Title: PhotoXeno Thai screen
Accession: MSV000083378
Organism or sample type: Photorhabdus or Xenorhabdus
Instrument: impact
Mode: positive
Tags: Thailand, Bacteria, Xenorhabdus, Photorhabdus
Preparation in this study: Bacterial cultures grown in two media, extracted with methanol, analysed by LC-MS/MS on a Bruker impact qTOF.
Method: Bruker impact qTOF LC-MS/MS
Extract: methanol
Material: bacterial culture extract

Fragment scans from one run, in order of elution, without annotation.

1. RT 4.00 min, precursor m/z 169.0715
strong (>30%): 103.0534 104.0486 118.0639 120.0799 128.0486 132.0437
medium (5-30%): 100.9466 101.0375 102.0457 105.0441 108.0662 115.0531 116.0497 117.0564 119.0595 121.0768 122.0821 129.0440 129.0575 130.0631 131.0600 132.1009 136.0983 137.1077 140.0508 145.0748 149.1057 167.1169
weak (<5%): 95.0577 97.0399 100.0164 108.0516 108.0782 127.0196 128.1077 146.0631

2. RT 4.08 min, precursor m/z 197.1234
strong (>30%): 108.0793 120.0812 121.0752 123.0900 149.1075 154.0699 164.1075
medium (5-30%): 98.0589 103.0533 104.0499 106.0679 107.0597 118.0628 122.0571 122.0834 123.0665 124.0947 124.1116 128.0606 129.0689 130.0658 135.0451 135.0905 148.1118 150.0927 150.1100 150.1259 152.0581 153.0682 155.0739 156.0797 169.1326 181.0750 182.0839 193.1320 197.1269

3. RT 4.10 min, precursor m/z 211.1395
strong (>30%): 98.0589 114.0903 138.1270 154.0730 183.1492
medium (5-30%): 112.0255 127.0855 137.0702 153.0654 155.0771 155.1536
weak (<5%): 96.0430 97.0635 99.0623 110.0592 113.0700 120.0795 125.0699 126.0782 139.1305 166.1227 184.1523 194.1180

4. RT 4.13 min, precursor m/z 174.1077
strong (>30%): 104.0478 118.0636 128.0488 132.0438
medium (5-30%): 101.0377 103.0535 117.0566 129.0463 132.1016 133.0464 146.0599 147.0634
weak (<5%): 102.0470 115.0542 119.0676 130.0397 132.0655 144.0452

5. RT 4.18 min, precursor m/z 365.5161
strong (>30%): 196.0945 204.1242
medium (5-30%): 116.0701 136.0612 148.0612 205.1279 362.1698
weak (<5%): 197.0976 213.1240

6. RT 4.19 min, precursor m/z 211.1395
strong (>30%): 98.0589 138.1271 154.0730 183.1493
medium (5-30%): 112.0252 114.0906 127.0855 137.0703 153.0654 155.0782 155.1538
weak (<5%): 99.0622 110.0594 113.0699 125.0703 126.0779 139.1303 166.1226 194.1175

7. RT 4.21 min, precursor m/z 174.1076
strong (>30%): 104.0488 118.0641 128.0485 132.0433
medium (5-30%): 101.0375 103.0536 117.0561 129.0490 130.0645 132.1008 133.0474 146.0596
weak (<5%): 95.0471 105.0506 119.0462 119.0677

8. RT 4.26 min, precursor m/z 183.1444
strong (>30%): 115.0532
medium (5-30%): 116.0558 141.0556 142.0648 168.0680
weak (<5%): 140.0495 167.0609

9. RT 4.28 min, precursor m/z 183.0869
strong (>30%): 115.0533
medium (5-30%): 116.0560 142.0644 168.0677
weak (<5%): 129.0683 140.0493 141.0561 167.0604

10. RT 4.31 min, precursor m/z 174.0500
strong (>30%): 104.0482 118.0643 128.0485 132.0437
medium (5-30%): 101.0376 103.0532 105.0447 117.0563 129.0501 130.0642 133.0479 146.0592
weak (<5%): 119.0674 130.0396

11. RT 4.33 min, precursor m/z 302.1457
strong (>30%): 132.0440 146.0596 174.0550
medium (5-30%): 116.0697 118.0637 128.0489 130.0648 175.0580
weak (<5%): 144.1000 147.0629 173.0716

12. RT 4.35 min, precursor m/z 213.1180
strong (>30%): 98.0589 114.0903 138.1271 154.0730 183.1489 211.1439
medium (5-30%): 96.0795 99.0619 110.0589 115.0936 127.0860 139.1303 153.0656 155.0768 155.1536 166.1225 194.1178
weak (<5%): 95.0716 112.0253 125.0697 126.0777 137.0709 184.1510

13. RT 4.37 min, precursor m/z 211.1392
strong (>30%): 98.0588 114.0904 138.1270 154.0731 183.1488
medium (5-30%): 99.0622 110.0589 115.0943 127.0858 139.1302 153.0652 155.1537 166.1225
weak (<5%): 96.0800 112.0264 125.0700 137.0705 184.1524 194.1171

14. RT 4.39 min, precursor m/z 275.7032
strong (>30%): 114.0904 142.0856
medium (5-30%): 112.0861 115.0940 143.0894 185.1654 213.1596 225.1713
weak (<5%): 95.0591 120.0798 214.1626 220.0872

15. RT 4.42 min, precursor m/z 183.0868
strong (>30%): 115.0532
medium (5-30%): 95.0725 96.0795 107.0499 108.0663 109.9906 116.0564 117.0574 118.0647 120.0562 120.0813 121.0858 123.0899 128.0609 134.0520 138.1283 140.0480 141.0567 142.0637 144.0446 154.0631 168.0699 181.0740
weak (<5%): 97.9669 103.0532 105.0689 109.0750 110.0576 114.0471 124.0050 124.0987 129.0675 131.0501 142.0051 153.0685 170.0777

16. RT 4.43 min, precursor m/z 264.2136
strong (>30%): 114.0905 217.0756 262.0978
medium (5-30%): 108.0793 120.0801 130.0640 168.0654 178.1257 190.0647 216.0692 218.0817 219.0919 220.0929 224.1282
weak (<5%): 95.0601 97.9674 110.0702 112.0754 115.0916 118.0645 136.0739 142.0862 150.0565 182.1170 191.0673 221.1643 244.0877

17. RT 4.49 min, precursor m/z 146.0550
strong (>30%): 103.0529 117.0560 118.0635 128.0483
medium (5-30%): 95.0456 96.9948 100.1104 101.0342 105.0428 105.0560 108.9622 110.9449 115.0427 116.0505 116.9146 118.9037 121.0360 121.0743 126.0372 127.0431 129.0503 130.0427 131.0460 132.0831 133.0512 134.9211 143.0598 143.0750
weak (<5%): 118.0370 119.0482 119.0673 130.9037 130.9457

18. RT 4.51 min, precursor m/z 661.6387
strong (>30%): 213.1233 230.1131 658.3754
medium (5-30%): 116.0701 147.0774 147.1127 148.0603 174.0572 214.1255 215.1378 217.0605 217.0799 229.0961 231.0992 231.1169 258.1088 276.1194 318.1437 326.2086 329.1840 337.9970 360.1921 386.1313 405.1594 427.1823 444.2063 445.2071 515.1779 546.2834 573.2695 617.2549 657.2914 658.3127 659.3188 659.3696 661.6429

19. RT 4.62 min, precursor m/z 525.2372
strong (>30%): 213.1234 245.1282 279.1699
medium (5-30%): 116.0702 214.1267 246.1318 280.1726 486.2204 523.2823
weak (<5%): 120.0653 120.0798 147.1136 159.0766 166.0858 215.1383 247.1339 312.1547 312.1904 413.2411 415.2186 415.2561 504.2359 522.2469 523.2330

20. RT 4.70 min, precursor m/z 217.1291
strong (>30%): 103.0533 108.0539 116.0480 117.0562 118.0635 120.0818 128.0490 130.0640 132.0454 143.0589 146.0581 160.0210 172.0385 188.0158 191.0877 203.0280
medium (5-30%): 105.0680 108.0781 116.0674 129.1027 133.0527 133.0711 141.0422 142.0512 144.0446 145.0515 148.0225 153.0470 159.0922 169.0760 171.0561 173.0304 175.0322 176.0125 181.0807 187.0322

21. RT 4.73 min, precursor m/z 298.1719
strong (>30%): 153.1016 187.1077
medium (5-30%): 110.0700 118.0639 130.0643 130.0853 139.0858 143.0599 151.0863 154.1046 169.0979 171.1133 188.1097 298.1760
weak (<5%): 137.1045 140.0909 143.1168 152.0904 172.1168 255.0947

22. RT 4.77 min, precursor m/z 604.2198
strong (>30%): 197.1283 213.1233 229.0969 296.1968 395.2646
medium (5-30%): 116.0699 169.1337 183.0911 184.0754 198.1315 214.1261 217.1332 230.1002 245.1283 259.0920 297.1996 360.1917 367.2702 396.2676 457.1712
weak (<5%): 130.0644 255.1120 263.1380 277.1035 312.1919 328.1292 604.2236

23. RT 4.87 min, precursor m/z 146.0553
strong (>30%): 117.0562 118.0646
medium (5-30%): 103.0539 116.0490 119.0669 128.0476
weak (<5%): 132.0690 140.0816 144.0458

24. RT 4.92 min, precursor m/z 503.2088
strong (>30%): 184.0758 229.0970
medium (5-30%): 130.0645 183.0913 185.0796 188.0712 213.1233 230.1004 503.2147
weak (<5%): 116.0693 257.0928 283.1444 328.1659 390.1827

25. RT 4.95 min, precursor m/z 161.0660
strong (>30%): 116.0487 143.0596 144.0667
medium (5-30%): 117.0559 142.0517
weak (<5%): 145.0704

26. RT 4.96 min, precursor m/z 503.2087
strong (>30%): 184.0759 229.0972
medium (5-30%): 116.0695 130.0651 183.0910 185.0783 188.0709 213.1227 230.0991 390.1807 503.2126
weak (<5%): 136.0748 159.0925 170.0596 199.1089 231.1113 257.0934 283.1433 328.1656 362.1857

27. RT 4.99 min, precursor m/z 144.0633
strong (>30%): 116.0486 117.0562 118.0647
medium (5-30%): 102.0458 114.0325 115.0393 119.0575 129.0512 142.0535 144.0645
weak (<5%): 99.0181 103.0522 115.0031 115.0533 130.0632 131.0574

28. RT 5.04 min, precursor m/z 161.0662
strong (>30%): 116.0483 143.0597 144.0668
medium (5-30%): 117.0559 142.0515
weak (<5%): 145.0711

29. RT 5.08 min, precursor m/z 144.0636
strong (>30%): 117.0569 118.0641
medium (5-30%): 95.0481 102.0447 103.0530 105.0462 105.0704 108.0795 112.9536 113.0382 116.0492 116.9689 127.0558 128.0479 130.0383 134.9516 142.0509 144.0668
weak (<5%): 95.0821 103.1350 115.0382 115.0502 116.9078 119.0668 121.8651 129.0434

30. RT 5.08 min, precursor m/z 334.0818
strong (>30%): 114.0904 142.0856
medium (5-30%): 95.0591 112.0860 115.0939 185.1646 196.1328 213.1596 225.1706 326.2439
weak (<5%): 143.0891 150.1294 189.0362

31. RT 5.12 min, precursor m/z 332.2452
strong (>30%): 112.0859 114.0904 142.0856 213.1597 326.2434
medium (5-30%): 95.0590 143.0889 150.1289 185.1649 189.0335 196.1330 220.1675 225.1708 227.1752 255.1698 276.7095 327.2466 332.2484
weak (<5%): 115.0941 214.1626 226.1730 306.0897

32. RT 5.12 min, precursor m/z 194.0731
strong (>30%): 163.0869 164.1065 191.1176
medium (5-30%): 98.0585 100.0753 108.0803 120.0798 124.1109 130.0647 136.1123 144.0440 146.0604 148.1116 150.0906 151.1219 152.0696 154.0740 165.1095 169.1334 176.1080
weak (<5%): 105.0690 107.0086 107.0472 127.0873 131.0840 133.0753 135.0434 136.0750 141.1391 151.0933 153.0775 155.0605 178.1203 188.0172 191.0823 192.1223

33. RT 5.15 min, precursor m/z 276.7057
strong (>30%): 132.0107 192.0932 220.0878 249.0690
medium (5-30%): 104.0150 114.0003 117.0560 118.0650 120.0805 130.0645 130.0855 143.0588 144.0441 144.0801 145.0752 158.0609 160.0056 160.0225 162.0377 191.0853 197.1283 203.0860 205.1020 229.1347 235.1113 250.0715 273.1806
weak (<5%): 129.1020 132.1017 133.0141 134.0057 201.1024 220.1455 232.1010 256.1350 275.1364

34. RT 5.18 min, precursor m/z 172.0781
strong (>30%): 130.0645
medium (5-30%): 103.0531 104.0487 117.0560 118.0645 128.0490 132.0437
weak (<5%): 101.0368 102.0453 105.0423 131.0677 146.0596 169.0762

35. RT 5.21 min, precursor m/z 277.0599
strong (>30%): 132.0108 191.0849 192.0934 220.0884
medium (5-30%): 104.0151 114.0003 117.0568 118.0633 130.0649 131.0679 133.0146 145.0763 155.0607 156.0686 158.0613 160.0219 162.0361 202.0776 203.0854 204.0923 205.1022 249.0694
weak (<5%): 103.0532 105.0321 115.0541 132.0442 134.0060 144.0433 190.0764 203.0640 221.0909 235.1129 250.0718 275.0494

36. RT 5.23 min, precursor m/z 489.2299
strong (>30%): 116.0694 213.1234
medium (5-30%): 120.0800 136.0752 173.1283 201.1231 214.1268 251.1215
weak (<5%): 104.0519 110.0704 129.1012 144.0444 169.1335 174.0556 197.1289 206.1006 229.0989 326.1716 489.2318

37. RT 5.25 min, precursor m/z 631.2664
strong (>30%): 229.0971
medium (5-30%): 116.0697 130.0485 130.0644 147.0755 183.0900 184.0758 213.1236 230.1009 241.0820 258.1086 276.1186 356.1590 485.2017 627.3581 631.2722
weak (<5%): 129.1018 188.0707 240.0972 259.1093 283.1436 486.2057 628.3641

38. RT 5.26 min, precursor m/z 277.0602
strong (>30%): 132.0107 220.0880
medium (5-30%): 104.0153 113.9997 117.0567 118.0639 130.0646 145.0757 160.0219 162.0372 191.0858 192.0932 202.0783 203.0849 205.1015 249.0692
weak (<5%): 103.0530 118.0396 133.0145 134.0060 143.0612 155.0600 156.0677 160.0067 163.0402 201.0470 203.0636 204.0927 219.0816 250.0724

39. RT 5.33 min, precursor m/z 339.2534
strong (>30%): 114.0904 142.0857
medium (5-30%): 95.0590 100.1111 112.0858 115.0934 128.1061 156.1016 185.1652 213.1603 244.2126
weak (<5%): 196.1330 225.1709 227.1782 326.2436

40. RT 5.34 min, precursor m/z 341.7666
strong (>30%): 100.1110 114.0904 142.0856 213.1597
medium (5-30%): 112.0857 128.1061 143.0888 156.1012 185.1646 196.1336 199.1804 210.1487 225.1706 227.1758 244.2128 255.1704 283.7176 326.2438 340.2591 341.7708
weak (<5%): 95.0592 115.0932 116.0694 141.1124 214.1626 327.2468 339.2560
